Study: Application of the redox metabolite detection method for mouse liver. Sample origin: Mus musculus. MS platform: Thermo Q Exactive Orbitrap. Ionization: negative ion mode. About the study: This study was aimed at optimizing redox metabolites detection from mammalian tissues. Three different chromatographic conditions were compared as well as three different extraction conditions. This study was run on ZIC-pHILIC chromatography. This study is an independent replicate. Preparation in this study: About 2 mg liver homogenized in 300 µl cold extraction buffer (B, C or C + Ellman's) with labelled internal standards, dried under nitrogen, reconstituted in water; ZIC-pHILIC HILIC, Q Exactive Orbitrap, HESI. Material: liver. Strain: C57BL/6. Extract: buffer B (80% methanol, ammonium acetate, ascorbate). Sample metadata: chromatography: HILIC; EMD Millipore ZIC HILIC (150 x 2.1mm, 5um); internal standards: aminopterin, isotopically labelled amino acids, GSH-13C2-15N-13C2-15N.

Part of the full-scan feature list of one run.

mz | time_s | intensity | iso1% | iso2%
224.094 | 3 | 3.2e4 | - | -
246.088 | 3 | 2.4e4 | - | -
276.100 | 3 | 2.4e4 | - | -
239.094 | 3 | 2.3e4 | - | -
238.074 | 5 | 6.4e4 | - | -
227.058 | 5 | 4.8e4 | - | -
141.067 | 5 | 3.6e4 | - | -
257.116 | 5 | 3.4e4 | - | -
248.079 | 5 | 2.6e4 | - | -
248.104 | 5 | 2.5e4 | - | -
267.064 | 5 | 2.3e4 | - | -
227.105 | 5 | 2.3e4 | - | -
238.128 | 5 | 2.3e4 | - | -
143.037 | 6 | 1.0e5 | - | -
123.031 | 6 | 4.2e4 | - | -
151.063 | 6 | 3.9e4 | - | -
239.069 | 6 | 3.7e4 | - | -
161.009 | 6 | 3.1e4 | - | -
244.906 | 6 | 2.8e4 | - | -
323.127 | 6 | 2.5e4 | - | -
252.100 | 6 | 2.4e4 | - | -
283.131 | 6 | 2.3e4 | - | -
194.082 | 8 | 4.1e4 | - | -
337.142 | 8 | 2.5e4 | - | -
287.115 | 8 | 2.4e4 | - | -
240.125 | 8 | 2.3e4 | - | -
364.153 | 8 | 2.2e4 | - | -
285.099 | 8 | 2.0e4 | - | -
194.047 | 9 | 3.9e4 | - | -
275.115 | 9 | 3.9e4 | - | -
163.088 | 9 | 3.6e4 | - | -
216.053 | 9 | 3.5e4 | - | -
231.052 | 9 | 3.5e4 | - | -
264.100 | 9 | 2.9e4 | - | -
270.136 | 9 | 2.6e4 | - | -
225.053 | 9 | 2.5e4 | - | -
277.095 | 9 | 2.5e4 | - | -
339.122 | 9 | 2.4e4 | - | -
281.079 | 11 | 3.0e4 | - | -
117.021 | 11 | 1.1e5 | - | -
184.063 | 11 | 9.7e4 | - | -
224.058 | 11 | 7.0e4 | - | -
148.015 | 11 | 4.9e4 | - | -
182.010 | 11 | 4.4e4 | - | -
151.015 | 11 | 4.1e4 | - | -
211.074 | 11 | 3.2e4 | - | -
294.111 | 11 | 2.9e4 | - | -
307.095 | 11 | 2.9e4 | - | -
183.103 | 11 | 2.8e4 | - | -
223.074 | 11 | 2.8e4 | - | -
280.084 | 11 | 2.7e4 | - | -
250.084 | 11 | 2.7e4 | - | -
249.099 | 11 | 2.6e4 | - | -
321.111 | 11 | 2.3e4 | - | -
298.914 | 11 | 2.3e4 | - | -
301.095 | 11 | 2.2e4 | - | -
185.047 | 12 | 1.3e5 | - | -
210.079 | 12 | 4.4e4 | - | -
219.052 | 12 | 3.8e4 | - | -
169.098 | 12 | 3.5e4 | - | -
277.085 | 12 | 3.4e4 | - | -
266.079 | 12 | 3.0e4 | - | -
322.106 | 12 | 2.8e4 | - | -
239.105 | 12 | 2.3e4 | - | -
332.127 | 12 | 2.2e4 | - | -
321.122 | 12 | 2.1e4 | - | -
225.089 | 12 | 2.0e4 | - | -
261.135 | 12 | 2.0e4 | - | -
209.058 | 14 | 4.6e4 | - | -
140.047 | 14 | 3.9e4 | - | -
125.024 | 14 | 3.4e4 | - | -
92.022 | 14 | 3.3e4 | - | -
183.078 | 14 | 2.9e4 | - | -
191.094 | 14 | 2.5e4 | - | -
236.096 | 14 | 2.5e4 | 22 | -
244.985 | 14 | 2.4e4 | - | -
264.100 | 14 | 2.4e4 | - | -
238.110 | 14 | 2.3e4 | - | -
268.236 | 14 | 2.0e4 | - | -
294.100 | 14 | 2.0e4 | - | -
241.145 | 15 | 3.4e4 | - | -
141.067 | 15 | 3.2e4 | - | -
162.894 | 15 | 3.2e4 | - | -
266.115 | 15 | 2.9e4 | - | -
225.078 | 15 | 2.8e4 | - | -
221.068 | 15 | 2.7e4 | - | -
262.095 | 15 | 2.6e4 | - | -
244.120 | 15 | 2.4e4 | - | -
310.142 | 15 | 2.3e4 | - | -
263.069 | 15 | 2.3e4 | - | -
287.115 | 15 | 2.1e4 | - | -
233.058 | 15 | 2.1e4 | - | -
113.061 | 17 | 4.0e4 | - | -
170.028 | 17 | 3.2e4 | - | -
262.153 | 17 | 2.6e4 | - | -
224.930 | 17 | 2.5e4 | - | -
292.095 | 17 | 2.2e4 | - | -
230.105 | 18 | 3.2e4 | - | -
149.083 | 18 | 3.2e4 | - | -
257.068 | 18 | 2.4e4 | - | -
235.073 | 18 | 2.0e4 | - | -
274.131 | 20 | 2.2e4 | - | -
220.147 | 20 | 4.5e4 | - | -
127.051 | 20 | 4.2e4 | - | -
93.021 | 20 | 3.8e4 | - | -
155.072 | 20 | 3.1e4 | - | -
137.025 | 20 | 2.9e4 | - | -
193.098 | 20 | 2.9e4 | - | -
278.079 | 20 | 2.9e4 | - | -
110.000 | 20 | 2.4e4 | - | -
268.095 | 20 | 2.4e4 | - | -
289.095 | 20 | 2.2e4 | - | -
236.095 | 20 | 2.1e4 | - | -
141.938 | 21 | 6.1e4 | - | -
169.992 | 21 | 3.8e4 | - | -
123.031 | 21 | 3.6e4 | - | -
161.072 | 21 | 3.3e4 | - | -
260.115 | 21 | 3.0e4 | - | -
341.196 | 21 | 2.2e4 | - | -
212.094 | 23 | 3.6e4 | - | -
152.072 | 23 | 3.5e4 | - | -
185.058 | 23 | 3.3e4 | - | -
221.182 | 23 | 3.1e4 | - | -
167.083 | 23 | 3.1e4 | - | -
186.079 | 23 | 2.9e4 | - | -
156.057 | 23 | 2.6e4 | - | -
260.079 | 23 | 2.2e4 | - | -
290.902 | 23 | 2.0e4 | - | -
139.015 | 24 | 3.6e4 | - | -
204.089 | 24 | 3.5e4 | - | -
224.931 | 24 | 3.1e4 | - | -
178.099 | 24 | 3.1e4 | - | -
298.914 | 24 | 3.0e4 | - | -
151.088 | 24 | 2.9e4 | - | -
248.079 | 24 | 2.3e4 | - | -
136.943 | 26 | 5.9e4 | - | -
125.024 | 26 | 4.2e4 | - | -
94.993 | 26 | 3.8e4 | - | -
182.989 | 26 | 3.2e4 | - | -
193.098 | 26 | 2.8e4 | - | -
249.099 | 26 | 2.5e4 | - | -
234.158 | 26 | 2.4e4 | - | -
236.174 | 26 | 2.4e4 | - | -
246.089 | 26 | 2.2e4 | - | -
243.100 | 26 | 2.2e4 | - | -
250.084 | 26 | 2.1e4 | - | -
273.111 | 26 | 2.0e4 | - | -
231.125 | 26 | 2.0e4 | - | -
182.010 | 27 | 2.9e4 | - | -
99.020 | 27 | 2.7e4 | - | -
108.057 | 27 | 2.6e4 | - | -
244.120 | 27 | 2.3e4 | - | -
271.084 | 27 | 2.3e4 | - | -
243.052 | 27 | 2.1e4 | - | -
252.073 | 27 | 2.0e4 | - | -
161.009 | 29 | 3.5e4 | - | -
117.046 | 29 | 3.5e4 | - | -
183.078 | 29 | 3.2e4 | - | -
298.131 | 29 | 2.5e4 | - | -
277.145 | 29 | 2.4e4 | - | -
308.127 | 29 | 2.4e4 | - | -
259.120 | 29 | 2.3e4 | - | -
274.131 | 29 | 2.2e4 | - | -
341.137 | 29 | 2.1e4 | - | -
268.236 | 29 | 2.0e4 | - | -
138.944 | 30 | 4.7e4 | - | -
123.039 | 30 | 3.2e4 | - | -
185.118 | 30 | 3.1e4 | - | -
162.894 | 30 | 3.1e4 | - | -
235.074 | 30 | 2.5e4 | - | -
96.970 | 30 | 2.5e4 | - | -
272.079 | 30 | 2.2e4 | - | -
243.125 | 30 | 2.0e4 | - | -
127.051 | 32 | 3.5e4 | - | -
310.106 | 32 | 2.0e4 | - | -
147.068 | 33 | 4.2e4 | - | -
199.098 | 33 | 3.7e4 | - | -
186.933 | 33 | 2.9e4 | - | -
164.955 | 33 | 2.7e4 | - | -
266.105 | 33 | 2.7e4 | - | -
135.951 | 33 | 2.1e4 | - | -
190.074 | 35 | 3.3e4 | - | -
170.083 | 35 | 2.5e4 | - | -
307.265 | 35 | 2.4e4 | - | -
248.104 | 35 | 2.0e4 | - | -
116.080 | 36 | 3.1e4 | - | -
211.063 | 36 | 2.7e4 | - | -
161.084 | 36 | 2.5e4 | - | -
127.077 | 38 | 4.1e4 | - | -
236.105 | 38 | 3.3e4 | - | -
163.026 | 38 | 3.0e4 | - | -
236.096 | 38 | 2.1e4 | - | -
169.992 | 40 | 3.6e4 | - | -
86.025 | 40 | 3.6e4 | - | -
137.967 | 40 | 3.4e4 | - | -
93.020 | 40 | 3.1e4 | - | -
331.000 | 40 | 3.1e4 | - | -
300.110 | 40 | 3.0e4 | - | -
154.015 | 40 | 2.9e4 | - | -
204.089 | 40 | 2.9e4 | - | -
